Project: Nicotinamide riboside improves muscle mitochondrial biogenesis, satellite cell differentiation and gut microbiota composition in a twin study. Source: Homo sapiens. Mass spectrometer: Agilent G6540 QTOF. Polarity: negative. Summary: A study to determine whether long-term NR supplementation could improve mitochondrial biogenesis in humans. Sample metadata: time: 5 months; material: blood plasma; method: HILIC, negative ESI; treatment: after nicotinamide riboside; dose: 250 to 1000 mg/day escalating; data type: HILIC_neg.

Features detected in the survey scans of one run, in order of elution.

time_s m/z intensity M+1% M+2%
318 370.995 1.1e3 - -
318 490.996 1.1e3 - -
318 505.003 1.0e3 - -
318 547.001 9.9e2 - -
318 508.991 9.8e2 - -
318 663.000 9.3e2 - -
318 561.004 8.6e2 - -
318 669.003 8.6e2 - -
318 568.998 8.3e2 - -
318 168.990 8.3e2 - -
318 281.001 8.1e2 - -
318 456.996 1.3e3 - -
318 1033.991 1.2e3 - -
318 131.035 1.1e3 - -
318 180.973 1.1e3 - -
318 118.992 1.1e3 - -
318 286.990 9.8e2 - -
318 494.990 9.5e2 - -
318 530.995 8.9e2 - -
318 298.996 8.9e2 - -
318 676.999 8.7e2 - -
318 512.995 8.5e2 - -
318 633.009 8.1e2 - -
318 449.003 8.0e2 - -
319 615.001 1.3e3 - -
319 291.004 1.0e3 - -
319 620.999 9.9e2 - -
319 318.991 9.8e2 - -
319 743.002 8.8e2 - -
319 544.978 8.6e2 - -
319 334.990 8.6e2 - -
319 657.002 8.5e2 - -
319 610.996 8.1e2 - -
320 450.998 1.2e3 - -
320 218.989 1.2e3 - -
320 242.052 1.0e3 - -
320 518.990 1.0e3 - -
320 333.001 9.8e2 - -
320 386.993 9.5e2 - -
320 107.035 9.4e2 - -
320 582.997 9.1e2 - -
320 565.004 8.9e2 - -
320 637.001 8.8e2 - -
320 597.006 8.5e2 - -
320 767.004 8.5e2 - -
320 484.998 8.5e2 - -
320 468.994 1.1e3 - -
320 394.989 1.1e3 - -
320 250.992 9.8e2 - -
320 296.995 9.5e2 - -
320 550.994 9.4e2 - -
320 465.004 8.9e2 - -
320 525.001 8.6e2 - -
320 330.992 8.5e2 - -
321 713.003 9.3e2 - -
321 605.001 9.3e2 - -
321 549.001 9.1e2 - -
321 727.015 8.7e2 - -
321 579.007 8.6e2 - -
321 316.994 8.4e2 - -
321 454.999 1.2e3 - -
321 368.989 1.1e3 - -
321 510.998 1.1e3 - -
321 190.995 9.7e2 - -
321 322.993 9.3e2 - -
321 634.993 9.3e2 - -
321 284.996 8.8e2 - -
321 744.981 8.5e2 - -
321 576.998 8.3e2 - -
321 306.993 8.3e2 - -
322 304.989 1.1e3 - -
322 181.061 9.9e2 - -
322 448.998 9.5e2 - -
322 346.993 9.0e2 - -
322 420.995 8.4e2 - -
323 553.000 1.1e3 - -
323 300.995 1.1e3 - -
323 696.998 1.0e3 - -
323 558.993 8.8e2 - -
323 488.996 8.6e2 - -
323 801.004 8.5e2 - -
323 606.997 8.4e2 - -
323 391.000 1.3e3 - -
323 370.999 1.0e3 - -
323 483.000 1.0e3 - -
323 555.000 9.9e2 - -
323 502.995 9.7e2 - -
323 494.988 9.2e2 - -
323 480.999 8.8e2 - -
323 382.996 8.3e2 - -
323 691.003 8.3e2 - -
324 176.998 1.1e3 - -
324 149.045 1.1e3 - -
324 332.997 9.2e2 - -
324 651.008 8.6e2 - -
324 424.992 8.3e2 - -
324 632.997 1.1e3 - -
324 366.999 1.0e3 - -
324 721.006 9.5e2 - -
324 544.989 9.3e2 - -
324 452.991 8.9e2 - -
324 316.948 8.7e2 - -
324 418.998 8.6e2 - -
324 312.992 8.5e2 - -
324 434.999 8.4e2 - -
325 264.996 1.1e3 - -
325 262.993 9.7e2 - -
325 615.004 9.4e2 - -
325 250.994 8.9e2 - -
325 504.999 8.7e2 - -
326 572.999 1.1e3 - -
326 544.981 1.0e3 - -
326 396.996 9.3e2 - -
326 619.004 9.1e2 - -
326 596.993 8.9e2 - -
326 492.999 8.7e2 - -
326 434.990 8.5e2 - -
326 515.005 8.3e2 - -
326 354.989 1.2e3 - -
326 787.007 8.4e2 - -
326 508.998 8.2e2 - -
326 302.987 8.1e2 - -
327 350.995 1.1e3 - -
327 416.998 9.7e2 - -
327 382.998 9.2e2 - -
327 540.993 8.7e2 - -
327 580.997 8.7e2 - -
327 753.005 8.2e2 - -
327 667.002 8.0e2 - -
327 638.998 8.0e2 - -
327 368.996 1.1e3 - -
327 318.989 1.1e3 - -
327 647.001 8.6e2 - -
327 458.989 8.6e2 - -
327 808.990 8.5e2 - -
327 651.003 8.2e2 - -
329 350.991 1.2e3 - -
329 685.008 8.0e2 - -
329 376.989 1.1e3 - -
329 634.999 8.4e2 - -
329 447.000 8.2e2 - -
329 400.999 8.1e2 - -
330 208.985 9.8e2 - -
330 524.995 8.7e2 - -
330 354.994 8.3e2 - -
331 385.000 1.1e3 - -
331 472.997 1.0e3 - -
331 494.987 8.9e2 - -
331 226.994 9.3e2 - -
331 306.999 9.0e2 - -
332 368.989 9.4e2 - -
332 298.995 8.8e2 - -
332 390.997 1.0e3 - -
334 432.996 8.9e2 - -
334 396.997 8.6e2 - -
334 602.997 9.7e2 - -
335 518.991 8.0e2 - -
335 566.994 8.3e2 - -
337 520.912 1.1e3 - -
337 364.996 8.8e2 - -
338 473.006 9.2e2 - -
338 499.002 8.8e2 - -
339 298.991 8.9e2 - -
340 374.992 1.2e3 - -
340 458.993 1.1e3 - -
340 466.998 8.4e2 - -
340 368.990 1.0e3 - -
340 550.994 8.7e2 - -
340 428.998 8.4e2 - -
340 298.995 8.4e2 - -
341 318.987 1.1e3 - -
341 408.993 9.7e2 - -
341 622.998 9.2e2 - -
341 749.002 9.0e2 - -
341 620.996 8.8e2 - -
341 392.993 8.2e2 - -
342 426.990 9.8e2 - -
342 430.996 9.6e2 - -
342 468.991 9.3e2 - -
342 482.988 9.2e2 - -
342 461.003 8.6e2 - -
342 308.995 8.0e2 - -
342 731.003 8.7e2 - -
342 572.998 8.4e2 - -
342 502.996 8.2e2 - -
342 580.999 8.1e2 - -
343 438.998 8.9e2 - -
343 508.988 8.4e2 - -
343 540.997 9.3e2 - -
343 455.003 8.7e2 - -
343 228.991 8.5e2 - -
344 342.990 9.8e2 - -
344 558.996 9.1e2 - -
344 470.995 9.1e2 - -
345 440.995 1.2e3 - -
345 438.991 8.8e2 - -
345 322.993 8.1e2 - -
345 594.994 8.0e2 - -
345 569.008 8.0e2 - -
345 448.998 8.1e2 - -
